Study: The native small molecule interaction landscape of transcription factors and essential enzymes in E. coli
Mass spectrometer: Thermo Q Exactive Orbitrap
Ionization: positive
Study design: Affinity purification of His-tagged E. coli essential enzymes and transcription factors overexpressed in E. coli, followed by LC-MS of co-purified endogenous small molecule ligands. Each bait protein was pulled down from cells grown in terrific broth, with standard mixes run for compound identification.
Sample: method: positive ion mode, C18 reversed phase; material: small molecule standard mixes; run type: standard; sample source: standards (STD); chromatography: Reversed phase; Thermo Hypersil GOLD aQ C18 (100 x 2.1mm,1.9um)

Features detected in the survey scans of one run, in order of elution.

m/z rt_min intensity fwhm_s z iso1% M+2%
313.077 5.97 2.9e5 5 - - -
256.264 5.99 4.0e6 5 1 17 -
269.226 6.08 4.0e5 5 1 23 -
286.229 6.08 2.5e5 5 - - -
353.266 6.13 1.9e7 6 1 21 2
313.274 6.13 1.6e7 6 1 20 2
331.284 6.13 6.3e6 6 1 21 2
431.209 6.13 1.6e6 6 1 23 16
239.237 6.13 1.3e6 6 1 17 -
379.262 6.13 6.4e5 6 1 18 -
540.447 6.13 6.0e5 10 1 33 -
271.263 6.13 4.4e5 6 1 18 -
374.307 6.13 4.0e5 6 1 22 -
257.247 6.13 3.9e5 6 1 17 -
348.311 6.13 3.7e5 6 1 20 -
357.281 6.13 3.3e5 8 1 21 -
385.203 6.13 2.7e5 6 - - -
421.180 6.13 2.6e5 6 - - -
413.324 6.13 2.5e5 12 1 30 -
341.287 6.15 8.7e5 98 - - -
496.421 6.15 7.8e5 10 1 31 5
323.277 6.15 7.4e5 80 1 22 33
452.394 6.15 5.9e5 11 1 29 -
584.473 6.15 4.2e5 10 1 33 -
457.350 6.15 4.1e5 10 1 27 -
628.499 6.15 2.7e5 10 1 37 -
408.368 6.15 2.3e5 10 1 25 -
282.279 6.16 2.1e6 10 1 20 2
304.261 6.16 2.4e5 10 1 19 -
285.221 6.18 2.8e5 6 - - -
518.369 6.21 5.1e5 5 1 32 -
523.324 6.21 2.3e5 5 - - -
381.318 6.37 3.3e5 42 - - -
371.101 6.39 1.3e6 6 1 30 17
355.070 6.39 8.0e5 6 1 27 18
338.342 6.41 1.0e6 6 1 24 -
355.303 6.41 5.0e5 71 - - -
478.178 6.41 3.8e5 6 1 40 27
406.329 6.41 2.8e5 7 1 34 -
315.232 6.42 2.6e5 5 - - -
329.177 6.48 1.9e6 8 1 18 3
311.167 6.48 1.7e6 7 1 17 18
343.193 6.48 1.1e6 7 1 19 6
365.285 6.48 8.6e5 55 - - -
271.263 6.48 6.6e5 8 1 18 -
567.407 6.48 3.4e5 4 1 35 -
375.219 6.48 2.3e5 7 - - -
284.295 6.51 4.0e6 6 1 20 2
306.277 6.51 3.0e5 6 1 29 -
556.288 6.53 7.0e6 5 1 39 6
555.280 6.53 5.5e5 5 - - -
517.308 6.53 3.6e5 6 1 34 -
578.270 6.53 2.7e5 5 1 34 -
554.272 6.53 2.4e5 6 - - -
557.209 6.54 8.0e5 6 1 20 -
310.310 6.58 6.3e5 9 - - -
446.347 6.59 2.5e7 5 1 28 4
299.221 6.59 2.0e7 5 1 19 2
451.303 6.59 9.9e6 5 1 26 4
460.363 6.59 6.9e5 5 1 27 -
379.300 6.59 6.6e5 39 1 26 -
474.379 6.59 4.7e5 5 1 33 -
529.245 6.59 4.0e5 5 1 30 -
381.297 6.61 2.8e7 6 1 23 3
341.305 6.61 1.9e7 6 1 23 3
325.292 6.61 9.8e6 54 1 21 3
359.315 6.61 9.1e6 6 1 23 3
459.240 6.61 1.9e6 6 1 27 17
267.268 6.61 1.3e6 8 1 20 -
376.342 6.61 8.0e5 6 1 26 -
407.293 6.61 7.6e5 6 1 23 -
285.278 6.61 6.4e5 6 1 17 -
402.338 6.61 4.0e5 6 1 24 -
413.235 6.61 3.3e5 5 - - -
449.211 6.61 3.2e5 7 1 22 33
712.644 6.61 3.1e5 7 1 51 -
358.368 6.63 3.0e5 15 1 22 -
413.344 6.63 2.8e5 65 1 29 -
385.312 6.63 2.5e5 9 - - -
384.235 6.67 9.9e5 10 1 29 -
383.227 6.67 7.1e5 5 - - -
554.272 6.67 5.0e5 6 - - -
555.278 6.67 3.3e5 6 - - -
527.285 6.67 3.2e5 6 1 40 -
391.284 6.69 2.1e7 6 1 27 3
413.266 6.69 1.5e7 6 1 26 4
556.288 6.69 1.2e7 6 1 38 6
279.159 6.69 2.6e6 6 1 17 -
436.342 6.69 9.8e5 6 1 32 5
491.209 6.69 9.1e5 6 1 27 19
300.068 6.69 7.8e5 6 1 17 -
167.034 6.69 7.5e5 6 - - -
355.232 6.69 4.7e5 5 1 26 -
803.542 6.69 4.6e5 4 1 56 -
257.226 6.69 3.9e5 6 - - -
163.039 6.69 3.6e5 6 - - -
422.326 6.69 2.7e5 5 - - -
382.219 6.69 2.3e5 5 - - -
371.315 6.74 8.1e5 6 1 24 -
393.298 6.74 4.6e5 6 1 32 -
552.197 6.74 4.5e5 5 1 46 31
369.318 6.76 5.5e5 61 - - -
549.238 6.76 2.3e5 5 1 34 -
459.302 6.81 1.2e6 6 1 28 -
489.313 6.81 7.1e5 6 1 34 -
226.951 6.83 6.7e5 4 - - -
432.332 6.91 3.2e5 5 1 24 -
585.240 6.93 2.9e6 6 1 25 3
590.196 6.93 7.6e5 5 1 23 -
226.951 6.93 6.4e5 4 - - -
299.294 6.93 4.3e5 7 1 18 -
307.261 6.93 2.7e5 5 - - -
339.198 6.95 1.7e6 6 1 18 21
357.208 6.95 1.3e6 7 1 21 -
371.224 6.95 8.8e5 6 1 22 8
312.326 6.96 5.8e5 6 1 20 -
595.584 6.96 2.2e5 7 1 51 -
270.315 7.00 2.4e5 19 1 19 -
437.435 7.00 2.3e5 10 1 30 -
338.342 7.01 2.3e6 6 1 25 3
219.174 7.01 3.9e5 5 - - -
801.552 7.01 3.9e5 5 1 52 -
492.194 7.03 6.9e5 10 1 35 21
980.278 7.03 4.2e5 24 1 92 82
409.329 7.05 2.8e5 6 1 28 -
353.323 7.05 2.3e5 59 - - -
383.334 7.06 4.8e5 66 - - -
367.300 7.06 4.6e5 61 1 20 -
359.333 7.06 3.9e5 35 - - -
494.319 7.10 7.1e6 6 1 31 5
477.293 7.10 5.7e6 6 1 29 5
499.275 7.10 2.6e6 6 1 30 5
421.230 7.10 1.7e6 6 1 25 5
365.167 7.10 8.7e5 6 1 20 6
522.351 7.10 4.7e5 6 1 32 -
253.042 7.10 3.5e5 6 - - -
508.335 7.10 2.4e5 5 1 28 -
328.321 7.12 3.4e5 6 - - -
271.263 7.13 3.7e5 7 1 16 23
581.569 7.13 2.7e5 7 1 42 -
692.522 7.18 3.8e5 127 - - -
453.441 7.22 2.9e5 8 1 37 -
587.310 7.24 7.2e5 8 1 37 8
385.331 7.25 3.2e5 94 - - -
679.448 7.27 4.2e5 6 1 46 -
613.272 7.30 7.5e6 6 1 27 5
639.629 7.30 3.5e6 60 1 44 -
618.227 7.30 2.4e6 6 1 24 -
226.951 7.32 5.9e5 4 - - -
566.212 7.35 4.4e5 8 1 51 35
638.655 7.37 5.6e5 23 1 51 11
593.598 7.39 1.8e7 20 1 42 9
615.580 7.39 4.8e6 19 1 42 9
476.198 7.39 1.8e6 5 1 36 24
369.122 7.39 6.0e5 6 1 26 -
481.154 7.39 4.0e5 6 1 41 29
443.140 7.39 3.3e5 5 1 33 -
340.357 7.39 2.6e5 6 - - -
459.172 7.41 5.4e5 5 1 44 22
310.310 7.41 3.6e5 35 - - -
479.482 7.41 2.4e5 10 1 24 -
221.084 7.41 2.3e5 6 - - -
536.165 7.42 1.5e6 5 1 49 29
632.276 7.42 1.4e6 5 1 28 -
654.258 7.42 6.1e5 5 1 30 -
581.525 7.46 2.3e5 10 - - -
400.350 7.46 2.3e5 67 - - -
753.429 7.51 1.6e7 16 1 38 9
758.383 7.51 5.7e6 16 1 39 10
767.443 7.51 3.0e5 16 1 44 -
226.951 7.53 6.6e5 6 - - -
411.419 7.53 4.0e5 15 1 29 -
397.349 7.53 2.6e5 67 - - -
641.633 7.54 5.1e5 33 - - -
481.473 7.63 7.9e5 8 1 33 7
609.601 7.64 2.4e5 6 1 40 -
399.347 7.66 7.7e5 70 - - -
315.308 7.66 2.9e5 54 - - -
304.300 7.66 2.3e5 67 - - -
299.294 7.68 2.8e5 8 1 21 -
641.303 7.70 1.0e7 6 1 29 5
646.258 7.70 3.7e6 6 1 29 5
550.217 7.73 5.5e6 6 1 53 32
625.381 7.73 2.0e6 8 1 45 10
555.173 7.73 5.3e5 6 1 47 30
533.191 7.73 4.8e5 6 1 45 32
510.311 7.73 4.3e5 20 1 39 -
647.363 7.73 3.5e5 8 1 45 -
427.378 7.73 3.0e5 88 - - -
579.533 7.73 3.0e5 13 1 37 -
221.084 7.73 2.6e5 6 - - -
369.122 7.73 2.5e5 6 - - -
239.095 7.73 2.2e5 6 - - -
537.571 7.75 4.6e5 14 1 40 -
619.527 7.75 3.2e5 18 1 44 -
610.184 7.77 1.9e6 6 1 54 39
660.308 7.82 5.6e6 5 1 30 5
682.290 7.82 3.1e6 5 1 28 5
970.613 7.82 6.0e5 5 1 52 -
344.342 7.85 1.0e7 85 - - -
346.339 7.85 2.7e5 65 - - -
609.261 7.90 4.2e5 6 1 46 -
509.504 8.06 7.4e6 7 1 37 6
531.486 8.06 2.1e6 7 1 35 7
554.562 8.06 2.9e5 7 1 43 -
624.236 8.07 2.3e6 5 1 56 38
684.203 8.07 7.9e5 6 1 59 44
669.334 8.14 7.3e6 6 1 31 6
674.289 8.14 2.9e6 6 1 28 7
309.297 8.16 4.7e5 23 - - -
343.339 8.18 4.0e7 95 - - -
329.323 8.18 7.0e6 40 1 22 3
345.335 8.18 1.1e6 74 - - -
345.345 8.18 1.0e6 94 1 7 -
365.321 8.18 6.6e5 5 1 26 -
371.370 8.18 4.3e5 100 1 25 -
653.644 8.18 3.8e5 29 1 48 -
701.409 8.25 3.9e5 5 1 40 -
495.263 8.25 2.8e5 5 - - -
173.961 8.25 2.7e5 43 - - -
663.453 8.26 2.0e8 6 1 46 11
685.435 8.26 3.6e7 6 1 48 11
708.510 8.26 1.2e7 6 1 52 14
750.557 8.26 1.1e7 7 1 51 14
721.505 8.26 6.7e6 6 1 48 12
764.573 8.26 6.6e6 7 1 55 14
736.542 8.26 5.7e6 7 1 51 14
973.758 8.26 4.2e6 6 1 76 32
694.495 8.26 3.3e6 6 1 54 15
607.390 8.26 2.7e6 6 1 47 9
680.479 8.26 1.5e6 7 1 51 11
763.377 8.26 1.4e6 6 1 57 46
731.490 8.26 1.0e6 6 1 52 11
311.312 8.26 9.9e5 19 1 24 -
327.077 8.26 8.2e5 6 1 18 -
790.401 8.26 7.4e5 6 1 65 25
742.495 8.26 6.2e5 6 1 48 -
836.408 8.26 4.4e5 6 1 62 -
439.203 8.26 3.0e5 5 - - -
678.506 8.26 2.9e5 118 1 47 -
383.140 8.26 2.9e5 6 - - -
677.466 8.26 2.6e5 6 1 44 -
748.539 8.26 2.5e5 7 1 38 -
328.339 8.30 5.8e5 37 - - -
523.519 8.33 6.6e5 8 1 37 -
607.244 8.33 2.6e5 6 1 47 -
758.222 8.45 3.7e5 6 1 77 55
698.255 8.47 4.4e5 7 1 64 43
365.321 8.52 5.1e5 5 1 19 -
537.535 8.62 1.3e8 8 1 37 7
559.517 8.62 3.7e7 8 1 37 7
282.278 8.62 3.2e6 8 1 19 2
595.587 8.62 2.4e6 8 1 41 8
568.577 8.62 3.9e5 8 1 37 -
582.593 8.64 6.2e6 8 1 41 8
610.624 8.64 1.7e6 9 1 39 9
281.294 8.64 7.7e5 8 1 21 -
637.459 8.64 5.2e5 7 1 37 14
624.641 8.64 3.3e5 7 1 47 -
847.840 8.64 3.2e5 8 1 70 22
678.462 8.64 2.7e5 8 1 45 -
365.321 8.65 5.8e5 4 1 22 -
640.631 8.65 5.4e5 9 - - -
653.644 8.65 3.0e5 6 - - -
512.503 8.67 4.6e5 18 1 39 -
697.365 8.69 1.9e6 7 1 36 8
702.320 8.69 7.9e5 7 1 33 8
563.551 8.81 3.3e5 17 1 37 -
551.551 8.96 1.5e6 8 1 37 8
573.533 8.96 4.2e5 10 1 41 -
621.630 9.09 4.4e5 15 1 44 -
781.460 9.18 7.3e6 16 1 39 10
786.415 9.19 3.6e6 15 1 39 10
795.475 9.19 3.5e5 15 1 42 -
639.659 9.33 8.4e5 11 - - -
652.671 9.35 5.6e5 9 1 48 11
596.610 9.35 5.3e5 9 1 44 -
706.494 9.35 2.4e5 9 1 47 -
565.567 9.37 8.4e7 9 1 41 8
587.548 9.37 3.4e7 9 1 41 8
610.624 9.37 7.0e6 10 1 41 9
623.619 9.37 3.2e6 9 1 41 10
282.278 9.37 1.2e6 15 1 18 -
310.309 9.37 9.1e5 9 1 22 -
665.491 9.37 3.6e5 9 1 43 20
281.295 9.37 2.9e5 11 1 17 -
309.326 9.37 2.5e5 9 1 28 -
638.655 9.39 1.8e6 11 - - -
692.516 9.39 3.9e5 11 1 48 -
725.396 9.42 3.8e5 8 1 35 -
607.565 9.42 2.7e5 17 1 47 -
647.558 9.44 5.4e5 15 1 38 -
551.503 9.52 2.4e5 9 1 35 -
591.496 9.54 3.5e5 10 1 42 -
540.534 9.56 2.6e5 23 1 39 -
591.583 9.65 2.2e5 22 1 46 -
601.565 9.83 2.8e5 13 - - -
